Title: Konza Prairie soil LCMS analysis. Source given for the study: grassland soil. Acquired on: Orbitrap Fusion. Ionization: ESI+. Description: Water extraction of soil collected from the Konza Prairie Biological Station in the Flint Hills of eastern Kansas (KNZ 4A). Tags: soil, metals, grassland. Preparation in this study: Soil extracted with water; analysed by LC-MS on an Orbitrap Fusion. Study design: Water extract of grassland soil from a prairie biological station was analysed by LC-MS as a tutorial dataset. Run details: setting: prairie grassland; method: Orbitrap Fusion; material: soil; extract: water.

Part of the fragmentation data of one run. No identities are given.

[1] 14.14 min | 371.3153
Peak m/z & abundance \\
128.929 & 999 \\
111.022 & 795 \\
100.960 & 743 \\
146.956 & 645 \\
285.023 & 440 \\
295.933 & 172 \\
71.052 & 150 \\
90.919 & 145 \\
327.077 & 133 \\
288.713 & 129 \\
312.058 & 114 \\
268.180 & 86 \\
215.775 & 86 \\
143.117 & 80 \\
307.081 & 80 \\
55.910 & 72 \\
234.039 & 71 \\
56.991 & 71 \\
213.028 & 62 \\
266.928 & 57 \\
216.998 & 56 \\
353.050 & 53 \\
296.785 & 51 \\
54.990 & 49 \\
259.859 & 47 \\
112.031 & 47 \\
233.151 & 45 \\
104.963 & 44 \\

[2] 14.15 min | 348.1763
Peak m/z & abundance \\
201.131 & 999 \\
183.043 & 795 \\
120.106 & 453 \\
71.928 & 315 \\
101.997 & 284 \\
138.093 & 196 \\
156.012 & 177 \\
84.047 & 150 \\
140.012 & 149 \\
172.984 & 139 \\
74.082 & 122 \\
228.997 & 75 \\
129.964 & 72 \\
158.034 & 69 \\
219.211 & 69 \\
148.018 & 64 \\
210.998 & 59 \\
312.144 & 57 \\
212.919 & 49 \\
243.028 & 48 \\
247.161 & 45 \\
174.967 & 41 \\
117.884 & 38 \\
247.965 & 36 \\
174.089 & 35 \\
183.934 & 34 \\
185.149 & 32 \\
186.988 & 32 \\

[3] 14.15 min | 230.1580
Peak m/z & abundance \\
115.969 & 999 \\
86.015 & 854 \\
116.993 & 814 \\
87.071 & 617 \\
114.071 & 284 \\
69.947 & 256 \\
128.027 & 117 \\
70.977 & 117 \\
69.069 & 86 \\
212.120 & 67 \\
109.071 & 61 \\
165.924 & 59 \\
138.178 & 58 \\
194.004 & 51 \\
111.129 & 46 \\
170.068 & 45 \\
213.142 & 44 \\
99.984 & 44 \\
95.031 & 37 \\
102.070 & 36 \\
168.011 & 35 \\
106.973 & 35 \\
177.091 & 35 \\
98.934 & 34 \\
96.128 & 33 \\
156.168 & 32 \\
172.143 & 29 \\
67.055 & 29 \\

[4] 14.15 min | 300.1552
Peak m/z & abundance \\
187.065 & 999 \\
157.023 & 946 \\
213.196 & 458 \\
184.946 & 252 \\
115.979 & 181 \\
97.056 & 156 \\
86.031 & 149 \\
84.961 & 118 \\
126.940 & 109 \\
109.005 & 107 \\
135.052 & 105 \\
123.054 & 89 \\
60.019 & 79 \\
254.265 & 69 \\
153.090 & 67 \\
167.048 & 61 \\
71.009 & 61 \\
148.899 & 60 \\
88.905 & 59 \\
255.961 & 58 \\
69.028 & 56 \\
107.077 & 52 \\
191.105 & 52 \\
121.050 & 51 \\
162.030 & 50 \\
144.037 & 49 \\
111.870 & 44 \\
199.163 & 43 \\

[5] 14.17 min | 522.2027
Peak m/z & abundance \\
144.830 & 999 \\
126.945 & 670 \\
162.904 & 563 \\
90.976 & 231 \\
418.936 & 135 \\
108.941 & 76 \\
60.930 & 39 \\
183.015 & 37 \\
400.964 & 35 \\
241.045 & 31 \\
340.842 & 28 \\
319.928 & 27 \\
337.966 & 26 \\
81.057 & 26 \\
448.941 & 26 \\
180.796 & 24 \\
242.212 & 21 \\
73.016 & 21 \\

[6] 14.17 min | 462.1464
Peak m/z & abundance \\
358.841 & 999 \\
340.954 & 408 \\
148.962 & 189 \\
166.936 & 120 \\
90.929 & 109 \\
324.968 & 108 \\
225.101 & 68 \\
173.050 & 67 \\
262.089 & 59 \\
361.445 & 43 \\
128.028 & 40 \\
223.027 & 35 \\
302.060 & 31 \\
128.957 & 31 \\
342.732 & 30 \\
359.700 & 27 \\
373.113 & 24 \\
285.005 & 24 \\
244.010 & 23 \\
199.136 & 23 \\
429.154 & 23 \\
105.129 & 21 \\

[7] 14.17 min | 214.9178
Peak m/z & abundance \\
98.056 & 999 \\
116.054 & 336 \\
74.028 & 312 \\
137.008 & 282 \\
198.170 & 225 \\
112.104 & 218 \\
82.977 & 213 \\
69.949 & 206 \\
95.007 & 200 \\
56.953 & 189 \\
110.848 & 188 \\
126.976 & 177 \\
168.991 & 170 \\
71.876 & 158 \\
80.944 & 157 \\
132.932 & 148 \\
154.891 & 126 \\
107.931 & 118 \\
179.038 & 114 \\
196.919 & 107 \\
153.026 & 104 \\
171.127 & 104 \\
146.917 & 101 \\
87.969 & 101 \\
139.084 & 91 \\
151.991 & 90 \\
142.108 & 84 \\
129.022 & 80 \\

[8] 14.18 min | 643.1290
Peak m/z & abundance \\
231.034 & 999 \\
290.993 & 973 \\
248.916 & 504 \\
291.843 & 430 \\
293.019 & 406 \\
232.905 & 358 \\
303.096 & 323 \\
250.924 & 279 \\
304.034 & 187 \\
322.983 & 179 \\
275.234 & 173 \\
315.109 & 168 \\
304.992 & 145 \\
395.004 & 144 \\
184.918 & 144 \\
170.822 & 136 \\
345.941 & 135 \\
363.084 & 133 \\
423.002 & 129 \\
327.891 & 124 \\
272.854 & 120 \\
340.921 & 118 \\
260.997 & 109 \\
214.013 & 100 \\
347.297 & 99 \\
256.899 & 99 \\
344.943 & 90 \\
279.768 & 88 \\

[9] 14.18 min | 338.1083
Peak m/z & abundance \\
138.009 & 999 \\
125.910 & 337 \\
143.911 & 284 \\
167.928 & 163 \\
186.079 & 81 \\
83.913 & 77 \\
204.012 & 47 \\
114.021 & 35 \\
320.187 & 33 \\
126.926 & 29 \\
95.993 & 27 \\
153.882 & 27 \\
183.162 & 21 \\
273.946 & 21 \\
124.062 & 20 \\

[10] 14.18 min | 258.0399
Peak m/z & abundance \\
123.111 & 999 \\
167.865 & 845 \\
166.009 & 548 \\
80.966 & 426 \\
140.117 & 283 \\
211.918 & 275 \\
83.982 & 212 \\
226.056 & 144 \\
184.001 & 144 \\
196.038 & 113 \\
193.894 & 103 \\
121.152 & 102 \\
155.932 & 101 \\
70.958 & 88 \\
223.070 & 88 \\
162.949 & 87 \\
82.975 & 80 \\
98.976 & 78 \\
126.008 & 72 \\
108.926 & 69 \\
240.973 & 68 \\
135.077 & 66 \\
130.059 & 66 \\
135.907 & 65 \\
160.046 & 65 \\
99.949 & 63 \\
111.946 & 62 \\
105.084 & 56 \\

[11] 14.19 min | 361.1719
Peak m/z & abundance \\
201.004 & 999 \\
183.060 & 622 \\
133.029 & 394 \\
72.055 & 324 \\
83.981 & 237 \\
156.090 & 148 \\
175.174 & 117 \\
143.080 & 115 \\
155.198 & 114 \\
215.031 & 113 \\
101.943 & 105 \\
206.922 & 92 \\
163.147 & 90 \\
285.279 & 74 \\
211.131 & 73 \\
84.958 & 71 \\
279.266 & 64 \\
138.101 & 61 \\
219.103 & 61 \\
256.216 & 55 \\
196.043 & 51 \\
223.181 & 51 \\
129.877 & 49 \\
183.877 & 47 \\
116.089 & 44 \\
241.207 & 43 \\
309.260 & 41 \\
320.965 & 40 \\

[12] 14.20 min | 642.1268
Peak m/z & abundance \\
291.012 & 999 \\
230.876 & 661 \\
291.990 & 507 \\
248.905 & 494 \\
303.019 & 313 \\
346.057 & 266 \\
231.984 & 262 \\
304.023 & 225 \\
249.879 & 188 \\
345.049 & 173 \\
320.954 & 147 \\
321.895 & 134 \\
212.908 & 98 \\
316.041 & 81 \\
363.037 & 71 \\
261.034 & 70 \\
182.962 & 64 \\
201.014 & 59 \\
328.100 & 55 \\
243.957 & 55 \\
340.009 & 54 \\
392.874 & 53 \\
394.016 & 53 \\
273.109 & 51 \\
274.008 & 51 \\
327.028 & 42 \\
170.871 & 39 \\
280.008 & 39 \\

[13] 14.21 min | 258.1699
Peak m/z & abundance \\
123.059 & 999 \\
166.018 & 887 \\
167.978 & 708 \\
83.978 & 542 \\
211.934 & 331 \\
185.903 & 200 \\
104.956 & 170 \\
155.928 & 160 \\
140.162 & 154 \\
95.074 & 147 \\
199.896 & 140 \\
113.039 & 128 \\
198.952 & 126 \\
162.965 & 122 \\
124.895 & 121 \\
183.998 & 115 \\
223.148 & 114 \\
148.984 & 110 \\
130.030 & 103 \\
101.070 & 98 \\
82.978 & 96 \\
243.803 & 94 \\
115.002 & 92 \\
205.206 & 91 \\
224.899 & 86 \\
194.024 & 84 \\
112.094 & 78 \\
71.995 & 72 \\

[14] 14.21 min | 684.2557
Peak m/z & abundance \\
144.882 & 999 \\
127.077 & 708 \\
84.943 & 536 \\
162.826 & 224 \\
97.054 & 116 \\
211.050 & 64 \\
477.876 & 58 \\
228.985 & 53 \\
252.997 & 52 \\
90.993 & 46 \\
199.003 & 46 \\
409.305 & 44 \\
355.108 & 41 \\
483.053 & 34 \\
99.041 & 33 \\
358.980 & 31 \\
340.788 & 30 \\
125.841 & 29 \\

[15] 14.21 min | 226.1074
Peak m/z & abundance \\
67.940 & 999 \\
125.990 & 579 \\
182.118 & 142 \\
164.145 & 140 \\
166.037 & 111 \\
136.099 & 109 \\
112.102 & 85 \\
137.936 & 82 \\
113.995 & 66 \\
114.970 & 63 \\
54.895 & 63 \\
70.976 & 58 \\
168.021 & 58 \\
134.142 & 56 \\
149.959 & 48 \\
112.894 & 45 \\
194.007 & 44 \\
82.907 & 44 \\
107.039 & 43 \\
100.982 & 40 \\
179.955 & 38 \\
121.938 & 37 \\
208.166 & 33 \\
162.974 & 33 \\
195.988 & 33 \\
162.072 & 31 \\
95.124 & 31 \\
184.027 & 28 \\

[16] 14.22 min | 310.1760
Peak m/z & abundance \\
213.062 & 999 \\
98.061 & 174 \\
115.979 & 156 \\
125.977 & 103 \\
167.148 & 62 \\
195.049 & 50 \\
112.868 & 43 \\
148.940 & 43 \\
112.052 & 41 \\
169.806 & 39 \\
187.058 & 33 \\
231.843 & 27 \\
208.194 & 26 \\
275.117 & 23 \\
265.053 & 23 \\
157.084 & 21 \\
167.927 & 21 \\
218.888 & 20 \\

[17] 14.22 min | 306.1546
Peak m/z & abundance \\
248.141 & 999 \\
260.027 & 541 \\
204.015 & 416 \\
288.134 & 381 \\
270.153 & 300 \\
173.034 & 101 \\
171.075 & 95 \\
144.149 & 78 \\
219.970 & 36 \\
162.107 & 36 \\
127.058 & 36 \\
59.949 & 35 \\
128.022 & 27 \\
145.015 & 25 \\
247.308 & 25 \\
228.030 & 23 \\
165.015 & 23 \\
153.961 & 22 \\
290.876 & 21 \\
85.989 & 20 \\

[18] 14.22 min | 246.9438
Peak m/z & abundance \\
84.938 & 999 \\
176.897 & 921 \\
158.829 & 881 \\
204.897 & 716 \\
232.801 & 497 \\
187.178 & 327 \\
112.008 & 247 \\
83.990 & 225 \\
130.076 & 215 \\
176.224 & 212 \\
212.013 & 198 \\
99.937 & 181 \\
161.021 & 178 \\
101.042 & 161 \\
157.135 & 159 \\
109.005 & 147 \\
189.040 & 144 \\
187.955 & 135 \\
139.961 & 125 \\
230.067 & 124 \\
150.914 & 123 \\
93.003 & 118 \\
178.834 & 118 \\
170.035 & 111 \\
177.859 & 110 \\
69.967 & 107 \\
142.128 & 104 \\
218.951 & 91 \\

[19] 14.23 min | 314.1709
Peak m/z & abundance \\
90.897 & 999 \\
213.028 & 959 \\
69.922 & 905 \\
148.891 & 861 \\
91.902 & 702 \\
171.033 & 490 \\
150.008 & 211 \\
116.049 & 209 \\
215.143 & 162 \\
199.103 & 143 \\
153.034 & 120 \\
185.094 & 94 \\
219.045 & 90 \\
211.251 & 84 \\
127.029 & 83 \\
281.968 & 69 \\
214.144 & 68 \\
74.065 & 66 \\
225.929 & 64 \\
172.069 & 59 \\
168.915 & 57 \\
155.132 & 54 \\
183.036 & 54 \\
136.017 & 50 \\
270.174 & 49 \\
200.042 & 48 \\
165.012 & 45 \\
173.110 & 45 \\

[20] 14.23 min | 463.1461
Peak m/z & abundance \\
359.962 & 999 \\
358.951 & 532 \\
341.950 & 411 \\
341.003 & 187 \\
148.971 & 174 \\
90.916 & 162 \\
72.885 & 99 \\
430.038 & 94 \\
166.983 & 93 \\
342.841 & 79 \\
223.019 & 76 \\
149.996 & 62 \\
225.058 & 62 \\
325.959 & 57 \\
419.123 & 56 \\
263.003 & 53 \\
226.033 & 53 \\
361.123 & 47 \\
364.358 & 46 \\
362.810 & 42 \\
262.090 & 41 \\
196.989 & 36 \\
291.128 & 34 \\
329.888 & 34 \\
128.839 & 33 \\
287.953 & 29 \\
172.942 & 27 \\
300.706 & 26 \\

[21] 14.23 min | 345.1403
Peak m/z & abundance \\
303.032 & 999 \\
285.005 & 847 \\
311.122 & 785 \\
69.980 & 724 \\
241.058 & 609 \\
231.105 & 397 \\
269.017 & 339 \\
213.099 & 208 \\
222.931 & 200 \\
208.113 & 200 \\
181.102 & 198 \\
196.041 & 188 \\
173.866 & 179 \\
115.981 & 174 \\
310.184 & 140 \\
304.060 & 137 \\
209.013 & 135 \\
194.969 & 131 \\
268.099 & 109 \\
172.023 & 108 \\
302.372 & 106 \\
180.184 & 93 \\
230.072 & 92 \\
196.972 & 81 \\
185.161 & 74 \\
153.984 & 69 \\
170.028 & 69 \\
87.104 & 68 \\

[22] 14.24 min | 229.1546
Peak m/z & abundance \\
115.968 & 999 \\
85.998 & 906 \\
69.901 & 285 \\
69.023 & 104 \\

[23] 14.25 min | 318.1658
Peak m/z & abundance \\
183.124 & 999 \\
129.980 & 396 \\
201.118 & 386 \\
115.949 & 371 \\
140.949 & 324 \\
72.018 & 307 \\
158.916 & 297 \\
142.980 & 242 \\
102.005 & 186 \\
157.050 & 184 \\
175.090 & 176 \\
256.093 & 168 \\
83.982 & 161 \\
69.999 & 118 \\
86.013 & 114 \\
123.928 & 111 \\
112.100 & 97 \\
147.983 & 92 \\
197.079 & 91 \\
90.024 & 89 \\
156.036 & 78 \\
300.253 & 65 \\
209.064 & 62 \\
203.092 & 58 \\
227.083 & 56 \\
210.080 & 55 \\
184.960 & 55 \\
131.919 & 54 \\

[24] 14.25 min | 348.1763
Peak m/z & abundance \\
201.060 & 999 \\
183.053 & 608 \\
71.999 & 262 \\
101.921 & 208 \\
120.072 & 156 \\
211.083 & 101 \\
156.020 & 96 \\
73.907 & 82 \\
139.921 & 69 \\
172.992 & 68 \\
137.983 & 67 \\
297.937 & 51 \\
83.946 & 47 \\
118.098 & 46 \\
185.028 & 46 \\
158.120 & 45 \\
154.989 & 45 \\
129.963 & 42 \\
184.001 & 38 \\
219.053 & 36 \\
312.157 & 36 \\
195.067 & 35 \\
230.939 & 33 \\
85.944 & 25 \\
173.957 & 22 \\
241.032 & 21 \\
270.019 & 21 \\

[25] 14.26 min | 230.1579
Peak m/z & abundance \\
115.930 & 999 \\
86.021 & 908 \\
87.015 & 718 \\
116.963 & 572 \\
69.942 & 330 \\
71.001 & 192 \\
68.953 & 141 \\
212.131 & 78 \\
128.101 & 76 \\
172.186 & 74 \\
135.007 & 62 \\
113.977 & 60 \\
169.998 & 60 \\
155.998 & 51 \\
193.966 & 48 \\
111.125 & 47 \\
170.968 & 43 \\
101.910 & 40 \\
125.018 & 35 \\
187.932 & 35 \\
82.056 & 33 \\
98.921 & 31 \\
167.079 & 30 \\
167.882 & 27 \\
107.118 & 26 \\
140.181 & 25 \\
142.055 & 22 \\
118.897 & 20 \\

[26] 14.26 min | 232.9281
Peak m/z & abundance \\
88.037 & 999 \\
173.060 & 170 \\
150.888 & 144 \\
175.025 & 135 \\
185.938 & 129 \\
128.947 & 128 \\
130.969 & 122 \\
169.000 & 120 \\
154.929 & 116 \\
215.048 & 103 \\
98.090 & 100 \\
129.966 & 87 \\
146.999 & 83 \\
85.033 & 79 \\
191.155 & 76 \\
83.954 & 70 \\
116.063 & 65 \\
161.107 & 62 \\
149.104 & 60 \\
89.947 & 56 \\
204.998 & 56 \\
144.059 & 52 \\
142.969 & 51 \\
197.971 & 48 \\
85.969 & 47 \\
117.041 & 47 \\
169.984 & 45 \\
201.178 & 43 \\

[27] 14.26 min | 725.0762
Peak m/z & abundance \\
412.937 & 999 \\
442.914 & 494 \\
370.906 & 142 \\
337.413 & 114 \\
456.859 & 100 \\
389.116 & 96 \\
342.859 & 81 \\
441.071 & 78 \\
352.751 & 76 \\
311.259 & 66 \\
439.032 & 63 \\
369.764 & 60 \\
411.999 & 55 \\
174.123 & 54 \\
436.200 & 52 \\
403.058 & 51 \\
372.995 & 49 \\
203.898 & 45 \\
315.752 & 43 \\

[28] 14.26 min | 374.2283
Peak m/z & abundance \\
185.962 & 999 \\
315.206 & 736 \\
116.009 & 639 \\
256.060 & 454 \\
229.129 & 444 \\
189.082 & 429 \\
144.023 & 414 \\
130.074 & 374 \\
126.903 & 362 \\
158.940 & 335 \\
140.988 & 334 \\
296.002 & 267 \\
85.028 & 238 \\
332.057 & 221 \\
210.161 & 214 \\
314.059 & 214 \\
207.914 & 206 \\
286.164 & 198 \\
281.966 & 193 \\
84.063 & 192 \\
98.975 & 186 \\
86.004 & 177 \\
213.072 & 168 \\
160.951 & 156 \\
298.210 & 144 \\
209.215 & 138 \\
145.040 & 138 \\
131.075 & 137 \\

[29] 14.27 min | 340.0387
Peak m/z & abundance \\
115.918 & 999 \\
85.994 & 457 \\
229.126 & 340 \\
111.939 & 145 \\
212.103 & 65 \\
208.941 & 41 \\
167.943 & 34 \\
162.912 & 27 \\
69.944 & 26 \\
129.024 & 24 \\
208.078 & 23 \\
184.874 & 22 \\
140.020 & 22 \\
211.171 & 22 \\
213.148 & 20 \\

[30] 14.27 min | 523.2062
Peak m/z & abundance \\
127.025 & 999 \\
144.994 & 879 \\
84.907 & 800 \\
146.051 & 456 \\
127.890 & 425 \\
96.921 & 366 \\
163.973 & 287 \\
85.998 & 249 \\
332.962 & 161 \\
269.016 & 96 \\
330.874 & 77 \\
99.938 & 74 \\
162.869 & 72 \\
308.023 & 58 \\
366.867 & 58 \\
343.025 & 57 \\
325.825 & 56 \\
115.103 & 54 \\
284.993 & 47 \\
237.935 & 44 \\
311.002 & 43 \\
253.911 & 42 \\
296.107 & 41 \\
250.885 & 40 \\
401.702 & 40 \\
72.988 & 39 \\
128.832 & 39 \\
149.106 & 39 \\

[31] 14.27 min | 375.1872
Peak m/z & abundance \\
247.043 & 999 \\
229.113 & 764 \\
358.096 & 310 \\
330.123 & 256 \\
99.920 & 165 \\
128.991 & 108 \\
83.937 & 103 \\
288.117 & 78 \\
170.002 & 75 \\
70.061 & 71 \\
329.141 & 70 \\
217.007 & 65 \\
316.117 & 60 \\
116.088 & 48 \\
303.189 & 47 \\
285.062 & 47 \\
118.076 & 44 \\
246.073 & 43 \\
116.934 & 40 \\
157.000 & 37 \\
215.043 & 32 \\
279.995 & 31 \\
187.031 & 30 \\
248.046 & 27 \\
86.078 & 22 \\
298.099 & 22 \\
311.046 & 21 \\
357.280 & 21 \\

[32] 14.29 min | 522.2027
Peak m/z & abundance \\
126.958 & 999 \\
144.975 & 807 \\
84.936 & 659 \\
96.913 & 273 \\
162.996 & 173 \\
90.997 & 81 \\
108.949 & 74 \\
99.036 & 51 \\
325.015 & 35 \\
68.952 & 29 \\
418.762 & 24 \\
162.072 & 22 \\
180.996 & 21 \\
60.890 & 20 \\

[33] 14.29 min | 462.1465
Peak m/z & abundance \\
358.889 & 999 \\
340.846 & 459 \\
173.038 & 345 \\
149.033 & 174 \\
90.920 & 143 \\
166.940 & 107 \\
238.967 & 100 \\
225.064 & 98 \\
302.202 & 84 \\
262.047 & 70 \\
127.925 & 69 \\
223.035 & 65 \\
198.994 & 49 \\
324.854 & 40 \\
429.036 & 33 \\
343.102 & 31 \\
105.026 & 30 \\
341.898 & 28 \\
147.064 & 26 \\
360.800 & 25 \\
201.064 & 25 \\
373.175 & 22 \\
312.886 & 21 \\

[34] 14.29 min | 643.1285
Peak m/z & abundance \\
291.019 & 999 \\
292.973 & 849 \\
231.013 & 655 \\
248.893 & 502 \\
292.046 & 478 \\
303.035 & 417 \\
347.020 & 340 \\
233.010 & 293 \\
323.055 & 270 \\
305.037 & 219 \\
231.911 & 210 \\
314.877 & 161 \\
344.981 & 159 \\
320.973 & 155 \\
251.014 & 146 \\
338.978 & 134 \\
340.061 & 122 \\
317.111 & 115 \\
395.054 & 102 \\
249.918 & 96 \\
346.015 & 93 \\
260.971 & 84 \\
455.054 & 84 \\
304.251 & 73 \\
182.885 & 72 \\
392.982 & 68 \\
254.744 & 64 \\
170.948 & 60 \\

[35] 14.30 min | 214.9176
Peak m/z & abundance \\
116.138 & 999 \\
140.990 & 714 \\
97.901 & 693 \\
73.963 & 585 \\
176.928 & 432 \\
120.937 & 429 \\
95.065 & 428 \\
113.986 & 409 \\
69.911 & 407 \\
136.894 & 337 \\
109.073 & 320 \\
173.107 & 319 \\
197.105 & 305 \\
185.192 & 291 \\
110.934 & 268 \\
85.015 & 262 \\
102.886 & 254 \\
112.961 & 229 \\
123.045 & 205 \\
68.966 & 202 \\
198.101 & 191 \\
54.904 & 177 \\
151.859 & 177 \\
138.996 & 177 \\
106.935 & 164 \\
93.021 & 159 \\
187.003 & 153 \\
83.072 & 153 \\

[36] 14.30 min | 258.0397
Peak m/z & abundance \\
155.998 & 999 \\
83.968 & 486 \\
130.123 & 165 \\
167.922 & 161 \\
165.872 & 125 \\
70.031 & 111 \\
58.009 & 67 \\
129.022 & 66 \\
211.870 & 65 \\
122.971 & 53 \\
146.944 & 48 \\
86.974 & 47 \\
56.949 & 42 \\
113.025 & 35 \\
186.000 & 34 \\
167.007 & 31 \\
137.009 & 28 \\
109.027 & 28 \\
111.999 & 27 \\
240.097 & 27 \\
240.976 & 26 \\
229.975 & 25 \\
141.914 & 24 \\
125.965 & 23 \\
195.012 & 21 \\
120.927 & 21 \\
111.066 & 20 \\

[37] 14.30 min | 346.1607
Peak m/z & abundance \\
245.058 & 999 \\
181.137 & 199 \\
312.128 & 188 \\
171.066 & 181 \\
285.950 & 137 \\
242.128 & 120 \\
303.882 & 120 \\
199.015 & 93 \\
184.991 & 80 \\
231.997 & 73 \\
270.007 & 64 \\
208.945 & 64 \\
227.217 & 63 \\
116.003 & 63 \\
74.032 & 61 \\
166.975 & 55 \\
152.989 & 53 \\
310.158 & 50 \\
241.006 & 48 \\
102.018 & 48 \\
311.126 & 46 \\
328.336 & 45 \\
223.982 & 41 \\
217.040 & 40 \\
228.755 & 38 \\
83.905 & 38 \\
86.900 & 37 \\
143.048 & 36 \\

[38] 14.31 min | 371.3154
Peak m/z & abundance \\
128.946 & 999 \\
285.049 & 897 \\
110.938 & 640 \\
100.982 & 502 \\
143.089 & 331 \\
70.993 & 324 \\
147.034 & 314 \\
91.026 & 162 \\
56.975 & 161 \\
72.999 & 133 \\
82.931 & 117 \\
158.853 & 117 \\
213.090 & 113 \\
183.900 & 110 \\
316.788 & 110 \\
186.055 & 101 \\
208.055 & 99 \\
198.922 & 96 \\
69.953 & 90 \\
187.033 & 87 \\
225.098 & 87 \\
243.915 & 75 \\
190.927 & 74 \\
293.319 & 67 \\
201.882 & 67 \\
155.124 & 66 \\
291.148 & 66 \\
84.961 & 65 \\

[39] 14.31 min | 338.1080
Peak m/z & abundance \\
137.947 & 999 \\
143.961 & 209 \\
125.940 & 155 \\
168.048 & 80 \\
229.990 & 45 \\
127.096 & 42 \\
204.111 & 36 \\
98.005 & 34 \\
108.992 & 30 \\
185.885 & 28 \\
245.136 & 25 \\
111.885 & 24 \\
248.054 & 24 \\
270.224 & 23 \\
260.008 & 22 \\

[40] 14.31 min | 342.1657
Peak m/z & abundance \\
181.027 & 999 \\
69.964 & 691 \\
115.976 & 552 \\
208.979 & 439 \\
213.014 & 325 \\
199.045 & 171 \\
84.025 & 125 \\
280.188 & 66 \\
112.097 & 63 \\
306.056 & 62 \\
245.224 & 55 \\
221.144 & 50 \\
210.082 & 49 \\
278.067 & 43 \\
233.991 & 42 \\
248.203 & 40 \\
101.942 & 34 \\
309.952 & 31 \\
165.213 & 31 \\
265.965 & 30 \\
282.063 & 27 \\
327.942 & 25 \\
98.066 & 25 \\
126.946 & 24 \\
87.961 & 24 \\
215.134 & 23 \\
197.146 & 23 \\
281.134 & 23 \\

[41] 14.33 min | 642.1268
Peak m/z & abundance \\
290.943 & 999 \\
291.906 & 742 \\
230.963 & 508 \\
248.958 & 440 \\
303.015 & 310 \\
231.904 & 262 \\
345.039 & 233 \\
304.049 & 232 \\
346.059 & 228 \\
250.032 & 199 \\
321.018 & 148 \\
394.063 & 118 \\
321.943 & 115 \\
315.091 & 97 \\
260.787 & 77 \\
212.882 & 70 \\
280.015 & 63 \\
315.988 & 62 \\
170.936 & 60 \\
200.932 & 58 \\
278.988 & 57 \\
183.047 & 55 \\
338.973 & 54 \\
327.034 & 54 \\
393.098 & 51 \\
284.888 & 48 \\
213.900 & 45 \\
454.163 & 36 \\

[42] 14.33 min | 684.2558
Peak m/z & abundance \\
144.880 & 999 \\
162.964 & 567 \\
85.000 & 493 \\
126.888 & 490 \\
90.960 & 464 \\
96.998 & 156 \\
60.946 & 118 \\
285.134 & 77 \\
203.170 & 67 \\
354.974 & 65 \\
359.006 & 58 \\
259.229 & 55 \\
369.920 & 53 \\
191.095 & 53 \\
103.102 & 52 \\
198.998 & 43 \\
226.821 & 41 \\
148.833 & 38 \\
352.248 & 37 \\
189.176 & 28 \\

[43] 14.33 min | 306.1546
Peak m/z & abundance \\
248.080 & 999 \\
260.157 & 515 \\
204.081 & 365 \\
288.053 & 208 \\
270.006 & 181 \\
171.029 & 108 \\
60.072 & 57 \\
247.007 & 48 \\
58.938 & 41 \\
246.100 & 41 \\
127.975 & 29 \\
145.030 & 28 \\
86.061 & 28 \\
126.994 & 26 \\
181.978 & 23 \\
155.118 & 22 \\
162.988 & 22 \\
220.059 & 22 \\
214.971 & 21 \\
185.098 & 21 \\
102.098 & 21 \\
198.244 & 21 \\
141.994 & 21 \\
173.034 & 20 \\
143.992 & 20 \\

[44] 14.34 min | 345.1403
Peak m/z & abundance \\
311.107 & 999 \\
241.004 & 754 \\
302.986 & 650 \\
285.033 & 643 \\
231.032 & 556 \\
69.902 & 498 \\
269.041 & 448 \\
222.916 & 173 \\
268.133 & 161 \\
181.005 & 155 \\
196.124 & 140 \\
168.051 & 111 \\
250.964 & 106 \\
195.040 & 97 \\
304.229 & 96 \\
184.109 & 85 \\
171.962 & 82 \\
86.993 & 65 \\
328.014 & 59 \\
155.900 & 58 \\
173.047 & 56 \\
116.054 & 55 \\
310.189 & 55 \\
267.036 & 52 \\
153.956 & 51 \\
292.949 & 48 \\
110.067 & 46 \\
309.382 & 44 \\

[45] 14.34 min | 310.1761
Peak m/z & abundance \\
213.066 & 999 \\
69.971 & 435 \\
125.968 & 200 \\
115.964 & 118 \\
97.993 & 83 \\
195.185 & 35 \\
148.945 & 31 \\
112.013 & 29 \\
151.088 & 26 \\
138.079 & 26 \\
216.825 & 24 \\
249.995 & 22 \\

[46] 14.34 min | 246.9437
Peak m/z & abundance \\
158.838 & 999 \\
176.831 & 834 \\
186.866 & 735 \\
84.925 & 563 \\
100.029 & 330 \\
118.020 & 258 \\
229.197 & 189 \\
214.855 & 180 \\
99.131 & 159 \\
204.865 & 158 \\
83.946 & 143 \\
200.969 & 126 \\
129.039 & 122 \\
173.041 & 111 \\
232.134 & 111 \\
69.991 & 107 \\
169.014 & 104 \\
133.045 & 103 \\
100.931 & 102 \\
174.099 & 99 \\
148.115 & 91 \\
232.832 & 91 \\
219.096 & 85 \\
82.907 & 82 \\
130.020 & 82 \\
196.866 & 81 \\
183.054 & 78 \\
144.987 & 74 \\

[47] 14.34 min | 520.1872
Peak m/z & abundance \\
305.045 & 999 \\
144.909 & 885 \\
126.929 & 865 \\
160.971 & 749 \\
84.965 & 675 \\
97.056 & 337 \\
108.948 & 290 \\
286.912 & 227 \\
132.922 & 225 \\
99.063 & 148 \\
115.064 & 143 \\
385.831 & 140 \\
227.254 & 130 \\
72.986 & 127 \\
305.814 & 123 \\
217.178 & 106 \\
81.043 & 95 \\
467.494 & 90 \\
329.877 & 85 \\
229.279 & 83 \\
228.032 & 81 \\
316.771 & 78 \\
142.996 & 75 \\
136.928 & 69 \\
215.007 & 68 \\
70.971 & 68 \\
406.937 & 61 \\
209.757 & 60 \\

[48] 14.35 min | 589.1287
Peak m/z & abundance \\
291.086 & 999 \\
363.094 & 285 \\
279.076 & 248 \\
309.210 & 237 \\
320.995 & 205 \\
333.236 & 175 \\
381.057 & 161 \\
446.463 & 151 \\
242.919 & 140 \\
260.969 & 100 \\
170.791 & 99 \\
273.125 & 86 \\
405.055 & 85 \\
218.862 & 83 \\
423.434 & 82 \\
230.923 & 80 \\
399.199 & 80 \\
302.976 & 75 \\
411.080 & 74 \\
361.819 & 63 \\
158.984 & 61 \\
212.784 & 60 \\
506.146 & 59 \\
431.937 & 57 \\
305.946 & 55 \\
174.074 & 42 \\
162.953 & 42 \\
201.003 & 41 \\

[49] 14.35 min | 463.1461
Peak m/z & abundance \\
359.907 & 999 \\
341.982 & 661 \\
359.044 & 603 \\
173.083 & 289 \\
174.110 & 197 \\
341.055 & 190 \\
90.926 & 182 \\
149.978 & 181 \\
148.925 & 153 \\
374.228 & 108 \\
325.934 & 102 \\
72.907 & 101 \\
226.011 & 100 \\
128.038 & 91 \\
302.943 & 89 \\
239.151 & 86 \\
361.821 & 78 \\
224.981 & 67 \\
324.899 & 66 \\
284.205 & 64 \\
297.202 & 64 \\
373.072 & 62 \\
92.012 & 52 \\
355.042 & 48 \\
430.234 & 45 \\
74.092 & 43 \\
256.988 & 40 \\
129.091 & 39 \\

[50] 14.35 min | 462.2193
Peak m/z & abundance \\
358.869 & 999 \\
172.958 & 769 \\
341.035 & 361 \\
128.017 & 190 \\
302.076 & 189 \\
148.842 & 188 \\
239.037 & 186 \\
262.097 & 170 \\
199.044 & 155 \\
91.059 & 149 \\
167.044 & 109 \\
324.979 & 108 \\
224.993 & 92 \\
200.985 & 91 \\
373.081 & 87 \\
284.093 & 67 \\
244.045 & 65 \\
338.156 & 64 \\
184.044 & 57 \\
223.193 & 57 \\
429.221 & 54 \\
284.883 & 34 \\
245.077 & 34 \\
342.765 & 33 \\
355.191 & 32 \\
236.132 & 28 \\
145.080 & 26 \\
226.994 & 22 \\

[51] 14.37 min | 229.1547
Peak m/z & abundance \\
115.977 & 999 \\
86.028 & 819 \\
69.974 & 249 \\
68.940 & 96 \\
170.079 & 45 \\
